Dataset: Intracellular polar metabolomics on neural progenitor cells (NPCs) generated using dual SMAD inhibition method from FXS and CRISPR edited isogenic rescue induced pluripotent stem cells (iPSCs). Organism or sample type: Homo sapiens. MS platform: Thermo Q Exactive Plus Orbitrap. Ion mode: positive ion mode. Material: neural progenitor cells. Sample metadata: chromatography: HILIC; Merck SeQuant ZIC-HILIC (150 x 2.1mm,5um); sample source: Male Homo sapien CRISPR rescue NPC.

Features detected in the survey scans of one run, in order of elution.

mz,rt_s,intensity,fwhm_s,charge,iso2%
235.118,320,8.4e4,9,-,-
127.039,320,7.8e4,11,-,-
421.173,320,6.5e4,9,-,-
157.170,320,5.9e4,20,-,-
232.083,320,5.3e4,16,-,-
168.076,322,3.9e5,13,-,-
162.112,322,3.3e5,17,-,-
109.076,322,2.9e5,143,-,-
472.175,322,2.1e5,6,-,-
252.048,322,1.4e5,11,-,-
191.081,322,1.3e5,31,-,-
163.086,322,1.3e5,31,-,-
171.076,322,1.3e5,26,-,-
119.118,322,9.8e4,56,-,-
225.123,322,7.7e4,39,-,-
179.092,322,7.6e4,11,-,-
130.123,323,4.7e5,33,-,-
158.081,323,3.0e5,26,-,-
75.100,323,2.6e5,83,-,-
232.040,323,2.3e5,76,-,-
466.196,323,2.0e5,7,-,-
227.139,323,1.9e5,44,-,-
211.107,323,1.6e5,57,-,-
197.092,323,1.0e5,74,-,-
144.102,325,3.7e5,24,-,-
76.076,325,3.5e5,21,-,-
396.227,325,2.6e5,7,-,-
107.061,325,2.2e5,14,-,-
141.138,325,2.0e5,67,-,-
184.108,325,1.1e5,107,-,-
214.091,326,6.5e5,81,-,-
99.092,326,3.9e5,70,-,-
190.107,326,3.0e5,64,-,-
117.102,326,2.6e5,158,-,-
315.017,326,2.4e5,7,-,-
299.043,327,3.3e5,10,-,-
131.085,327,2.5e5,185,-,-
123.092,327,2.4e5,8,-,-
740.282,327,1.7e5,6,-,-
285.167,329,6.4e5,8,-,-
